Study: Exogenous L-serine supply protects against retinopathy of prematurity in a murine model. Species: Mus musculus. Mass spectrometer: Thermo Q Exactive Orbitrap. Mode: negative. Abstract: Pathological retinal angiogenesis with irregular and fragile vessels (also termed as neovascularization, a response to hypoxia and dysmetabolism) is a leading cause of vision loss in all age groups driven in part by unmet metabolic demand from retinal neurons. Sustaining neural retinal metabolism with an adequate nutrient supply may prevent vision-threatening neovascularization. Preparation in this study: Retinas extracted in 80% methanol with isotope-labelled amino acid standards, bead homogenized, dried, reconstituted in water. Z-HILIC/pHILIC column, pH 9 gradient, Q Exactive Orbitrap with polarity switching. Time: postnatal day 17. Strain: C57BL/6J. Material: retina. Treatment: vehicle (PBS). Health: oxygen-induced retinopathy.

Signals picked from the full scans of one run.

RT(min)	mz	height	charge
4.56	133.9902	5.9e4	-
4.56	269.2473	2.4e4	-
4.58	194.0114	1.0e5	-
4.58	307.9162	2.4e4	-
4.58	271.0746	1.6e4	-
4.60	153.0654	1.9e4	-
4.60	132.0301	1.5e4	-
4.60	91.0120	1.2e4	-
4.62	84.0078	2.2e4	-
4.62	83.0375	2.0e4	-
4.62	127.8958	1.7e4	-
4.62	265.0941	1.3e4	-
4.64	100.0390	2.8e4	-
4.64	178.0971	1.6e4	-
4.64	150.9963	1.5e4	-
4.64	97.0031	1.3e4	-
4.66	188.0927	5.6e4	-
4.66	107.0146	5.5e4	-
4.66	179.0923	3.2e4	-
4.66	279.2317	2.1e4	-
4.66	120.0314	2.0e4	-
4.66	231.0873	2.0e4	-
4.66	258.0984	1.5e4	-
4.66	462.2203	1.5e4	-
4.66	273.1093	1.5e4	-
4.66	211.0804	1.5e4	-
4.66	126.0657	1.5e4	-
4.66	353.8900	1.4e4	-
4.66	115.5562	1.4e4	-
4.66	256.1190	1.3e4	-
4.66	132.0277	1.3e4	-
4.66	185.0646	1.3e4	-
4.66	192.0956	1.3e4	-
4.66	93.0193	1.3e4	-
4.66	132.0317	1.2e4	-
4.68	121.0280	8.9e4	-
4.68	134.0537	3.5e4	-
4.68	94.9623	3.1e4	-
4.68	148.0694	2.5e4	-
4.68	147.0741	2.0e4	-
4.68	221.8543	1.8e4	-
4.68	145.0386	1.5e4	-
4.70	280.0940	1.7e4	-
4.70	629.1329	1.2e4	-
4.72	175.0973	2.8e4	-
4.72	94.9963	2.3e4	-
4.72	265.1194	2.0e4	-
4.72	84.5637	1.9e4	-
4.72	205.0909	1.9e4	-
4.72	148.0864	1.7e4	-
4.72	232.1190	1.6e4	-
4.72	206.1032	1.4e4	-
4.72	91.0124	1.4e4	-
4.74	917.4759	4.2e4	1
4.74	152.9847	3.1e4	-
4.74	194.9723	1.6e4	-
4.76	205.8657	1.9e4	-
4.76	156.9390	1.8e4	-
4.76	227.0923	1.3e4	-
4.78	241.0819	8.0e4	-
4.78	190.0528	7.5e4	-
4.78	84.9499	4.8e4	-
4.78	313.1632	3.0e4	-
4.78	128.9660	2.9e4	-
4.78	744.5525	2.0e4	1
4.78	107.9327	2.0e4	-
4.78	203.8674	1.9e4	-
4.78	763.5087	1.7e4	-
4.78	903.4598	1.3e4	-
4.78	700.5265	1.2e4	-
4.78	229.0912	1.2e4	-
4.80	126.9690	9.2e4	-
4.80	116.9271	7.7e4	-
4.80	117.0543	6.3e4	-
4.80	917.9776	4.0e4	1
4.80	341.1945	2.3e4	-
4.80	139.0055	1.6e4	-
4.80	112.9842	1.5e4	-
4.80	305.1257	1.3e4	-
4.80	108.0462	1.2e4	-
4.80	157.2848	1.2e4	-
4.83	143.0811	1.4e4	-
4.89	135.0184	2.4e4	-
4.89	136.0137	2.2e4	-
4.89	136.9899	1.6e4	-
4.89	209.0566	1.5e4	-
4.89	78.3711	1.4e4	-
4.91	176.0371	4.3e4	-
4.91	203.0481	1.6e4	-
4.93	94.0398	7.3e4	-
4.93	166.0606	7.3e4	-
4.93	104.0240	6.2e4	-
4.93	110.0426	5.9e4	-
4.93	84.0190	5.6e4	-
4.93	69.0081	5.4e4	-
4.93	191.0559	5.3e4	-
4.93	179.0559	5.1e4	-
4.93	67.0289	5.0e4	-
4.93	113.0342	4.9e4	-
4.93	164.0643	4.5e4	-
4.93	178.0606	4.4e4	-
4.93	185.0453	4.2e4	-
4.93	149.0534	3.8e4	-
4.93	270.1096	3.5e4	-
4.93	119.0429	3.3e4	-
4.93	93.0445	3.1e4	-
4.93	84.0442	3.0e4	-
4.93	254.1034	2.8e4	-
4.93	112.0390	2.8e4	-
4.93	181.0716	2.7e4	-
4.93	109.0505	2.5e4	-
4.93	126.0657	2.1e4	-
4.93	85.0394	2.0e4	-
4.93	109.0186	1.9e4	-
4.93	279.1099	1.8e4	-
4.93	265.1194	1.7e4	-
4.93	183.0297	1.5e4	-
4.93	462.2211	1.4e4	-
4.93	245.0779	1.4e4	-
4.93	143.0473	1.4e4	-
4.93	145.0189	1.3e4	-
4.93	244.0938	1.2e4	-
4.95	174.0657	9.2e4	-
4.95	135.0297	8.4e4	-
4.95	151.0609	8.2e4	-
4.95	137.0453	7.1e4	-
4.95	187.0721	7.1e4	-
4.95	200.0562	6.8e4	-
4.95	98.0347	6.3e4	-
4.95	164.0450	5.7e4	-
4.95	79.0289	5.3e4	-
4.95	188.0927	5.3e4	-
4.95	151.0497	5.0e4	-
4.95	172.0693	4.8e4	-
4.95	119.0348	4.8e4	-
4.95	207.0874	4.3e4	-
4.95	180.0763	4.2e4	-
4.95	125.0705	4.1e4	-
4.95	123.0661	4.1e4	-
4.95	152.0813	3.7e4	-
4.95	232.0826	3.5e4	-
4.95	123.0185	3.4e4	-
4.95	154.0606	3.3e4	-
4.95	232.9232	3.1e4	-
4.95	137.0534	2.9e4	-
4.95	126.0293	2.9e4	-
4.95	185.0565	2.7e4	-
4.95	165.0403	2.6e4	-
4.95	114.0182	2.5e4	-
4.95	96.0441	2.4e4	-
4.95	145.0585	2.4e4	-
4.95	190.0800	2.3e4	-
4.95	195.0873	2.1e4	-
4.95	153.0766	2.0e4	-
4.95	144.0188	2.0e4	-
4.95	96.0190	1.9e4	-
4.95	103.0288	1.9e4	-
4.95	280.0939	1.8e4	-
4.95	258.0984	1.7e4	-
4.95	271.1300	1.7e4	-
4.95	826.9554	1.4e4	-
4.95	97.0032	1.4e4	-
4.95	91.0131	1.3e4	-
4.97	867.5534	1.2e4	-
4.99	152.0007	9.3e4	-
4.99	71.0125	2.0e4	-
4.99	186.0850	1.9e4	-
4.99	110.9565	1.6e4	-
4.99	226.0914	1.5e4	-
5.06	213.9622	1.6e4	-
5.08	131.0599	3.0e4	-
5.08	201.0959	1.5e4	-
5.08	162.0406	1.5e4	-
5.08	99.0074	1.4e4	-
5.08	291.1099	1.3e4	-
5.10	93.0081	8.2e4	-
5.10	115.0287	7.8e4	-
5.10	146.0456	6.1e4	-
5.10	147.0548	6.0e4	-
5.10	195.0661	4.7e4	-
5.10	213.0768	4.5e4	-
5.10	160.0694	3.9e4	-
5.10	141.0191	3.8e4	-
5.10	138.0545	3.7e4	-
5.10	186.0658	3.3e4	-
5.10	296.1250	3.0e4	-
5.10	176.0643	3.0e4	-
5.10	214.0912	2.9e4	-
5.10	176.0450	2.9e4	-
5.10	186.0406	2.5e4	-
5.10	264.0471	2.5e4	-
5.10	235.0724	2.4e4	-
5.10	124.0582	2.3e4	-
5.10	236.0927	2.2e4	-
5.10	190.0607	2.2e4	-
5.10	280.1302	2.2e4	-
5.10	189.0403	2.1e4	-
5.10	208.0614	2.0e4	-
5.10	263.1039	2.0e4	-
5.10	230.0669	2.0e4	-
5.10	228.0989	2.0e4	-
5.10	156.0300	1.9e4	-
5.10	191.0753	1.9e4	-
5.10	132.0301	1.8e4	-
5.10	184.0694	1.7e4	-
5.10	305.1256	1.5e4	-
5.10	204.0512	1.5e4	-
5.10	284.1253	1.5e4	-
5.10	150.0487	1.5e4	-
5.10	209.0818	1.4e4	-
5.10	91.0445	1.4e4	-
5.10	162.0531	1.4e4	-
5.10	129.0318	1.3e4	-
5.10	73.0282	1.3e4	-
5.10	172.0863	1.3e4	-
5.10	215.0752	1.3e4	-
5.10	273.1093	1.2e4	-
5.10	162.0487	1.2e4	-
5.12	204.0651	2.7e4	-
5.14	177.0211	2.0e4	-
5.14	870.5829	1.3e4	-
5.16	217.8344	6.7e4	-
5.16	165.9775	3.9e4	-
5.16	194.9043	3.7e4	-
5.16	316.7377	2.8e4	-
5.16	327.1788	2.7e4	-
5.16	224.8020	2.4e4	-
5.16	173.9560	2.4e4	-
5.16	180.0319	2.1e4	-
5.16	210.0427	1.9e4	-
5.16	221.1030	1.4e4	-
5.16	746.5110	1.3e4	-
5.19	161.9673	4.9e4	-
5.19	196.9928	4.8e4	-
5.19	237.0905	2.0e4	-
5.19	226.7998	1.6e4	-
5.19	205.8657	1.6e4	-
5.21	107.0148	4.8e4	-
5.25	194.8671	2.6e4	-
5.27	107.0552	4.5e4	-
5.27	136.0058	1.9e4	-
5.27	174.9532	1.3e4	-
5.30	232.1178	2.4e4	-
5.30	163.0168	1.6e4	-
5.32	154.9409	3.8e4	-
5.32	196.8653	2.3e4	-
5.32	173.0647	2.2e4	-
5.32	83.0100	1.6e4	-
5.32	108.0463	1.6e4	-
5.32	129.0178	1.4e4	-
5.32	102.0084	1.3e4	-
5.32	189.0403	1.2e4	-
5.32	146.0475	1.2e4	-
5.32	150.0487	1.2e4	-
5.34	105.9346	4.8e4	-
5.34	709.0153	1.6e4	-
5.34	75.0075	1.5e4	-
5.34	78.3715	1.2e4	-
5.34	92.0129	1.2e4	-
5.38	94.9628	2.4e4	-
5.38	226.0567	1.4e4	-
5.41	227.0659	4.8e4	-
5.41	208.9259	4.4e4	-
5.41	290.0618	3.8e4	-
5.41	231.0873	1.3e4	-
5.43	221.8535	1.4e4	-
5.43	150.9963	1.4e4	-
5.43	110.0709	1.3e4	-
5.50	150.9194	2.1e4	-
5.50	120.9925	1.9e4	-
5.52	146.9643	6.9e4	-
5.52	708.3460	2.9e4	-
5.52	210.9241	2.2e4	-
5.52	222.0618	2.1e4	-
5.52	236.0775	2.0e4	-
5.52	279.0834	1.8e4	-
5.52	83.0103	1.5e4	-
5.52	163.0973	1.5e4	-
5.52	161.9121	1.3e4	-
5.52	311.2943	1.2e4	-
5.56	99.0009	6.3e4	-
5.56	169.0537	2.6e4	-
5.56	83.0374	1.5e4	-
5.60	235.9522	2.9e4	-
5.60	153.9788	2.6e4	-
5.60	120.9926	2.5e4	-
5.60	766.5369	1.7e4	-
5.60	236.0928	1.4e4	-
5.60	257.2384	1.3e4	-
5.60	255.0875	1.3e4	-
5.60	294.1096	1.3e4	-
5.60	263.1040	1.2e4	-
5.60	353.8914	1.2e4	-
5.60	240.0724	1.2e4	-
5.62	87.0439	4.0e4	-
5.62	162.9803	2.8e4	-
5.62	252.0865	2.7e4	-
5.62	94.9623	2.7e4	-
5.62	708.6806	2.6e4	-
5.62	256.0674	1.5e4	-
5.62	135.9694	1.3e4	-
5.62	121.0028	1.2e4	-
5.65	709.0148	1.2e4	-
5.71	167.9779	1.5e4	-
5.73	265.1466	6.7e4	-
5.73	176.9537	4.8e4	-
5.73	178.9520	1.8e4	-
5.73	132.8663	1.6e4	-
5.73	146.9068	1.5e4	-
5.77	211.0803	1.3e4	-
5.77	173.9559	1.3e4	-
5.80	211.0144	2.2e4	-
5.80	103.0288	1.3e4	-
5.80	226.0914	1.2e4	-
5.84	362.9980	4.8e4	-
5.84	267.8849	1.9e4	-
5.84	124.0059	1.7e4	-
5.84	232.9233	1.3e4	-
5.86	379.0738	3.2e4	-
5.86	265.8868	2.5e4	-
5.86	252.0283	1.6e4	-
5.86	189.0798	1.4e4	-
5.88	143.0446	7.6e4	-
5.88	116.9271	4.5e4	-
5.88	139.0055	1.8e4	-
5.91	99.0550	1.9e4	-
5.91	190.0318	1.3e4	-
5.91	83.0102	1.2e4	-
5.93	195.9674	3.6e4	-
5.93	327.1788	1.9e4	-
5.93	78.3707	1.8e4	-
5.93	341.1944	1.5e4	-
5.93	93.0193	1.4e4	-
5.93	78.3397	1.3e4	-
5.93	104.0421	1.2e4	-
5.95	166.0527	4.4e4	-
5.95	136.0180	3.8e4	-
5.95	285.2697	2.1e4	-
5.95	190.0297	1.5e4	-
5.95	69.9044	1.4e4	-
5.95	279.2316	1.4e4	-
5.97	107.0146	4.8e4	-
5.97	107.0600	1.6e4	-
5.97	205.8656	1.5e4	-
5.97	188.9848	1.4e4	-
5.97	265.1194	1.4e4	-
5.99	134.0722	7.7e4	-
5.99	109.0186	1.3e4	-
5.99	102.0084	1.3e4	-
6.01	457.1334	5.1e4	-
6.01	302.0649	3.5e4	-
6.01	190.0164	3.1e4	-
6.01	592.2797	2.4e4	-
6.01	202.1075	1.7e4	-
6.01	203.8675	1.7e4	-
6.01	330.0871	1.7e4	-
6.01	75.0075	1.5e4	-
6.01	258.0984	1.5e4	-
6.01	263.1037	1.5e4	-
6.01	271.0937	1.3e4	-
6.03	78.3711	1.7e4	-
6.05	288.0702	8.5e4	-
6.05	135.0297	6.1e4	-
6.05	399.1079	5.9e4	-
6.05	107.0552	5.4e4	-
6.05	540.1741	3.5e4	-
6.05	107.9327	2.4e4	-
6.05	212.0563	2.3e4	-
6.05	404.0322	2.3e4	-
6.05	246.0983	2.3e4	-
6.05	217.0909	1.9e4	-
6.05	245.1142	1.8e4	-
6.05	280.1303	1.8e4	-
6.05	239.0673	1.6e4	-
6.05	134.4731	1.4e4	-
6.07	120.0189	7.0e4	-
6.07	84.0191	5.9e4	-
6.07	69.0081	5.2e4	-
6.07	108.0319	5.0e4	-
6.07	67.0288	3.8e4	-
6.07	448.0387	3.7e4	-
6.07	178.0719	3.4e4	-
6.07	448.1461	3.1e4	-
6.07	578.2639	3.0e4	-
6.07	167.0559	2.7e4	-
6.07	223.0747	2.6e4	-
6.07	84.5684	2.6e4	-
6.07	94.0033	2.1e4	-
6.07	88.4731	2.1e4	-
6.07	606.2947	2.0e4	-
6.07	100.6630	1.9e4	-
6.07	203.0671	1.8e4	-
6.07	555.1660	1.8e4	-
6.07	207.0107	1.7e4	-
6.07	259.0936	1.7e4	-
6.07	156.9390	1.7e4	-
6.07	281.1143	1.7e4	-
6.07	232.1190	1.7e4	-
6.07	185.0566	1.7e4	-
6.07	308.1253	1.4e4	-
